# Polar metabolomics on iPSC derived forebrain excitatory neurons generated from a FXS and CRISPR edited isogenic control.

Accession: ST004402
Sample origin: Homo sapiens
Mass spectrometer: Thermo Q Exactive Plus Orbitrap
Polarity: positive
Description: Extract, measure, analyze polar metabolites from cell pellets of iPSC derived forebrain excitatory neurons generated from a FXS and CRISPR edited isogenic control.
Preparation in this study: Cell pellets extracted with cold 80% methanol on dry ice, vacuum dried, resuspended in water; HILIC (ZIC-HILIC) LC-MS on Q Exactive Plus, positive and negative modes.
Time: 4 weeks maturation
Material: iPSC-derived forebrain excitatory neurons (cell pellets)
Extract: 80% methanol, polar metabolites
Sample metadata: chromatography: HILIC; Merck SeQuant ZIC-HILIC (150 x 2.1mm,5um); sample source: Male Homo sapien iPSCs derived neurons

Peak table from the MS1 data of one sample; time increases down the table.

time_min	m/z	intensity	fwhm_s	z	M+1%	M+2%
2.73	137.059	6.7e4	74	-	-	-
2.73	226.012	6.6e4	30	-	-	-
2.73	796.584	5.4e4	10	-	-	-
2.73	169.086	4.4e4	12	-	-	-
2.75	160.076	1.1e5	30	-	-	-
2.75	128.090	6.2e4	9	-	-	-
2.75	611.189	5.6e4	29	-	-	-
2.75	139.050	5.4e4	7	-	-	-
2.75	170.129	5.4e4	20	-	-	-
2.75	212.105	5.3e4	23	-	-	-
2.75	142.159	5.1e4	7	-	-	-
2.77	843.159	9.9e4	35	-	-	-
2.77	206.093	4.6e4	19	-	-	-
2.80	104.111	8.4e4	7	-	-	-
2.80	176.093	4.7e4	10	-	-	-
2.80	212.087	4.1e4	14	-	-	-
2.82	200.201	7.7e4	29	-	-	-
2.82	122.060	6.7e4	124	-	-	-
2.82	250.093	5.0e4	27	-	-	-
2.82	312.253	4.9e4	10	-	-	-
2.82	141.077	4.4e4	23	-	-	-
2.85	208.097	6.7e4	46	-	-	-
2.87	332.331	3.2e5	33	1	27	-
2.87	113.082	5.4e4	20	-	-	-
2.87	189.113	5.1e4	16	-	-	-
2.90	168.123	1.3e5	15	-	-	-
2.90	110.060	1.3e5	136	-	-	-
2.90	228.232	1.2e5	198	-	-	-
2.90	360.127	1.1e5	26	-	-	-
2.90	402.357	7.9e4	23	-	-	-
2.90	118.091	7.5e4	25	-	-	-
2.90	212.105	5.7e4	16	-	-	-
2.90	101.060	5.6e4	9	-	-	-
2.92	100.076	2.4e5	96	-	-	-
2.92	428.275	8.7e4	84	-	-	-
2.92	207.017	6.1e4	133	-	-	-
2.92	180.113	5.0e4	38	-	-	-
2.92	236.128	4.9e4	38	-	-	-
2.92	340.284	3.7e4	20	-	-	-
2.94	170.165	9.6e4	30	-	-	-
